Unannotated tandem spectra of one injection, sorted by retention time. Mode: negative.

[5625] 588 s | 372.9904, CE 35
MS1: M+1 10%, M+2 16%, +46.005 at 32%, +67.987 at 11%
mz|rel_int
327.173|100
299.142|40
332.978|23
248.995|23
228.990|21
266.986|20
269.002|13
304.983|12
78.959|9
352.983|8
216.989|6
264.990|5
306.072|5
281.727|4

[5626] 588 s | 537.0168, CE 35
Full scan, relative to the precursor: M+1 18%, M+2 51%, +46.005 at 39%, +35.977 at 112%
mz|rel_int
352.982|100
372.988|99
392.994|64
61.988|40
413.002|37
316.981|32
366.980|31
112.985|20
302.986|20
278.986|20
150.006|19
150.000|16
340.981|15
390.978|15
416.977|15
294.982|14
436.985|13
421.361|12
421.672|12
283.686|12
93.952|11
137.976|11
129.975|11
192.044|10

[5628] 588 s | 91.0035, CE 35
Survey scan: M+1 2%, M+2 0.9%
mz|rel_int
69.384|100
50.476|94
51.894|89
62.715|88
86.710|86
50.651|85
50.705|76

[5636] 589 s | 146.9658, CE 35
mz|rel_int
61.988|100

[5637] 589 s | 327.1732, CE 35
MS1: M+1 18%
mz|rel_int
327.175|100
185.008|45
102.949|38
146.938|38
299.141|37
242.986|28
183.012|20
78.959|20
61.988|19
184.015|17
62.964|15
185.016|13
286.992|9
146.945|7
309.968|7
65.034|7

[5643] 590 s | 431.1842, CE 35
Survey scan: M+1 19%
mz|rel_int
180.989|100
158.978|78
150.006|63
226.965|58
61.988|56
150.000|55
149.981|46
266.986|45
254.913|43
192.989|41
254.056|40
403.663|38
51.929|37
142.825|36
205.764|36

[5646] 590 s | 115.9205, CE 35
mz|rel_int
99.925|100
115.920|62
107.568|8
97.148|8
56.808|7
74.930|6
52.262|6

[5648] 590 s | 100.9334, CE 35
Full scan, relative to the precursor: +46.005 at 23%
mz|rel_int
51.293|100
52.562|94
93.724|91
65.137|91

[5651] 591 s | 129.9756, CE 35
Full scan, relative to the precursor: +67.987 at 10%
mz|rel_int
61.988|100

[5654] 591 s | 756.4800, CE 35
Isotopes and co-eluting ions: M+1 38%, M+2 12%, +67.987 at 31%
mz|rel_int
253.217|100
688.492|41
255.233|40
140.011|3
78.959|3
756.480|2
452.278|2
689.496|2
254.221|2

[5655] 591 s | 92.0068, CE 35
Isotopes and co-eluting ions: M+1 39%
mz|rel_int
55.427|100
58.485|98
84.335|96
70.452|93
80.604|90
53.983|89

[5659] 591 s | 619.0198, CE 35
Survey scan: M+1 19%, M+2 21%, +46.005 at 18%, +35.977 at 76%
mz|rel_int
414.979|100
434.985|60
454.993|42
474.998|41
255.233|35
61.988|33
364.982|18
495.005|17
391.222|13
428.976|13
112.985|12
518.986|12
152.996|12
422.987|12
384.986|11
78.958|10
68.035|10
228.990|10
342.980|9
560.682|9
192.989|9
397.945|9
430.973|9
259.128|9
138.836|9
178.807|9
155.077|8

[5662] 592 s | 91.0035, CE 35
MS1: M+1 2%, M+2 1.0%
mz|rel_int
78.458|100
57.797|91
53.048|89
57.368|83

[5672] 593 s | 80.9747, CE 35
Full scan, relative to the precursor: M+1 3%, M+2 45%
mz|rel_int
78.962|100
58.411|95
69.147|93
71.608|92
51.731|86

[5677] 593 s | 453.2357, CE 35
mz|rel_int
112.985|100
61.988|49
328.983|37
149.999|20
348.020|18
316.984|18
184.067|18
205.778|17
316.914|17
94.117|16
360.885|16
259.931|16

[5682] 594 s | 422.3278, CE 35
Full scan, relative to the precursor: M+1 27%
mz|rel_int
278.986|100
298.992|94
316.983|69
318.999|47
216.989|26
242.987|23
266.922|21
108.948|21
166.804|20
181.965|19

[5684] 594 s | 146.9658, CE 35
mz|rel_int
61.988|100
85.255|2
60.923|2
134.378|2
104.275|2

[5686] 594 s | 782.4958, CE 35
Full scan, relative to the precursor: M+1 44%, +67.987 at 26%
mz|rel_int
253.217|100
281.248|40
714.508|39
140.012|3
196.038|3
478.294|3
715.510|3

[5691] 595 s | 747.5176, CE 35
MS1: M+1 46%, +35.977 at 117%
mz|rel_int
253.217|100
747.514|99
281.248|64
254.220|38
255.235|24
282.252|19
283.266|18
152.996|16
78.959|7
255.221|6
61.988|5
171.006|3
256.236|3
511.298|2

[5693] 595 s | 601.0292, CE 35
mz|rel_int
376.983|100
416.995|58
396.989|56
437.001|56
457.008|50
364.983|39
390.978|37
346.992|35
340.982|32
476.977|31
61.988|29
412.984|24
336.272|22
432.989|22
254.986|20
531.858|19
537.500|19
290.986|19
349.738|18
87.017|18
124.138|18
90.913|17
146.986|17
243.061|17
299.797|16
93.978|16

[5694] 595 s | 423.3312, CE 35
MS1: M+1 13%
mz|rel_int
278.986|100
298.992|51
316.983|30
318.999|30
204.989|29
227.201|29
382.974|29
266.987|25
162.915|24
242.987|23
402.980|21
87.092|19
232.185|18
110.893|18
75.946|17
329.696|17
97.127|17
119.895|16
112.844|16

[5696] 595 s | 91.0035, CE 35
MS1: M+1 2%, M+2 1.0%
mz|rel_int
75.245|100
64.047|83
57.381|78
65.145|78
63.307|75

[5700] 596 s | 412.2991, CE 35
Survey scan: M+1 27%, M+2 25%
mz|rel_int
344.979|100
61.988|88
187.899|77
266.987|74
196.076|71
276.038|69
352.979|67
93.978|67
175.091|64
77.000|63
120.841|56

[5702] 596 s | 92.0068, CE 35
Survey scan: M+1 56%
mz|rel_int
78.510|100
81.550|99
70.338|97
55.552|94
81.422|93
80.065|91
54.802|87
55.424|85

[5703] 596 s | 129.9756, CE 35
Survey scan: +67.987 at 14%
mz|rel_int
61.988|100

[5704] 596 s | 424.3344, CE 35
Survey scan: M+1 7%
mz|rel_int
227.201|100
61.988|36
422.169|36
130.992|31
387.860|30
70.097|30
301.320|30
133.134|30
74.015|27

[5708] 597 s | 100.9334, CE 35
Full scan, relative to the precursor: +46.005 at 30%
mz|rel_int
66.678|100
68.253|97
53.716|96
50.025|81

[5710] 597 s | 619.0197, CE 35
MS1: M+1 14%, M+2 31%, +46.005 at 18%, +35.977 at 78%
mz|rel_int
414.980|100
434.985|91
255.233|63
454.991|50
61.988|48
474.999|41
495.006|29
364.983|25
412.981|19
428.976|18
582.731|16
99.883|15
413.363|14
417.311|14
543.672|13
61.961|12

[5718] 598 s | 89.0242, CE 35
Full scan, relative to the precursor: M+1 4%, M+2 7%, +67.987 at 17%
mz|rel_int
89.024|100
64.652|19
58.708|18
60.308|18
70.693|15

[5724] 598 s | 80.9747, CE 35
mz|rel_int
69.945|100
74.094|97
64.045|88
70.019|84
75.017|84
55.083|84
72.940|83
53.916|79
68.997|78
75.069|74
56.022|73
57.950|71
54.070|69
65.944|69
59.078|68
63.010|65
65.034|63

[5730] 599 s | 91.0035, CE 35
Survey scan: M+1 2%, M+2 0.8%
mz|rel_int
57.711|100
69.182|96
52.781|95
53.244|91
83.736|88

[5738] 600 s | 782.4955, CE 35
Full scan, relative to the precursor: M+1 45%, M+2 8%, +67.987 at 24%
mz|rel_int
253.217|100
281.248|42
714.508|41
140.012|4
196.038|3
78.959|3
478.295|3

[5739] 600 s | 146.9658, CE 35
mz|rel_int
61.988|100

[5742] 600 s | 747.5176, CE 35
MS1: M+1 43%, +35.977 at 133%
mz|rel_int
253.217|100
747.514|83
281.248|67
254.220|45
255.235|25
282.252|21
152.995|20
283.266|19
78.959|8
255.221|5
61.988|5
171.006|4
227.033|3
646.454|2
256.237|2
511.302|2
491.280|2

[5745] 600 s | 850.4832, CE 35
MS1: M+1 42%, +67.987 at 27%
mz|rel_int
253.217|100
714.508|46
281.248|43
782.495|11
112.985|4
478.294|3
196.038|3
140.011|3

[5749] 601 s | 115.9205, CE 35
mz|rel_int
99.925|100
115.920|83
87.988|11
61.081|9
56.926|9
79.997|9

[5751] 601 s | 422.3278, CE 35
mz|rel_int
278.986|100
298.992|86
318.998|32
254.985|24
191.010|22
137.844|21
242.986|21
369.954|21
167.116|21
334.343|20
80.965|20

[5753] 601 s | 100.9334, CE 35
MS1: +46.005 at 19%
mz|rel_int
70.170|100
68.850|95
58.100|81
72.888|80
50.099|79
75.810|77
74.198|74
59.048|71
58.348|69
61.800|68

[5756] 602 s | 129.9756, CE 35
mz|rel_int
61.988|100

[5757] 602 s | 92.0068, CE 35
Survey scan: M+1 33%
mz|rel_int
69.691|100
74.861|99
58.433|93

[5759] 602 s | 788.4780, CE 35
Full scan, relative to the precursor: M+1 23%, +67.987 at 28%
mz|rel_int
253.217|100
720.490|72
254.220|49
255.233|32
256.236|21
719.485|16
152.995|12
78.959|7
61.988|5
391.225|5
281.247|3
614.023|3
360.738|3
580.980|3
591.802|3
777.865|3
761.156|3
93.946|2

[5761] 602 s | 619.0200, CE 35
mz|rel_int
414.979|100
255.233|90
434.986|63
454.992|57
474.997|39
61.988|32
452.975|31
152.995|29
412.983|23
378.979|23
232.183|22
452.448|22
91.885|21
70.987|19

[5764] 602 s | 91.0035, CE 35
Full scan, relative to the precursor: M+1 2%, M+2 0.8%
mz|rel_int
56.627|100
57.088|97
66.839|96
69.088|93
55.283|93

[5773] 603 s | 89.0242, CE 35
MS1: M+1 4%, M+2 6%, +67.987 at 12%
mz|rel_int
89.024|100
83.819|17
59.195|17
72.359|15
82.590|15
61.996|14
65.645|13
85.638|12
55.955|12

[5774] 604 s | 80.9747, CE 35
mz|rel_int
54.083|100
71.375|100
67.224|92
53.710|92
51.621|92
62.705|90
71.383|87
78.820|86
54.487|81

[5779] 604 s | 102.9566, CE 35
mz|rel_int
61.519|100
60.242|95
89.858|92

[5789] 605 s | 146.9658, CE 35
mz|rel_int
61.988|100

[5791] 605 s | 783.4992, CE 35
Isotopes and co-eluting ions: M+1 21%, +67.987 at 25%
mz|rel_int
253.217|100
715.511|60
254.221|55
281.248|39
282.252|22
714.510|7
140.012|6
61.988|4
78.959|4
196.038|4
783.499|4
716.517|3
479.297|2

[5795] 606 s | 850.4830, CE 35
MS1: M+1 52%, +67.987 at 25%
mz|rel_int
253.217|100
714.507|51
281.249|38
782.495|11
112.985|4
478.292|3
140.011|3
715.509|3
196.038|2
78.959|2

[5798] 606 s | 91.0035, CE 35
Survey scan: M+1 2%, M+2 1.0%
mz|rel_int
62.909|100
68.553|96
83.205|91
59.780|84

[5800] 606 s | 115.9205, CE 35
mz|rel_int
99.926|100
115.920|75
61.803|9
86.277|8
80.274|8
88.080|8
73.401|7
61.649|7

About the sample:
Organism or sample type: Vibrio cholerae
Acquired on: Thermo Fusion Orbitrap
Study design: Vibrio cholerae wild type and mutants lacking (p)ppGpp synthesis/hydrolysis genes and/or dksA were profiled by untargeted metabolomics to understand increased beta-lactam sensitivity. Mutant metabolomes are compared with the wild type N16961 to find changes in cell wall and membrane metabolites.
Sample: method: rp neg; strain: N16961 background; material: bacterial cells; factor: mutanat; sample source: Bacterial origin
Data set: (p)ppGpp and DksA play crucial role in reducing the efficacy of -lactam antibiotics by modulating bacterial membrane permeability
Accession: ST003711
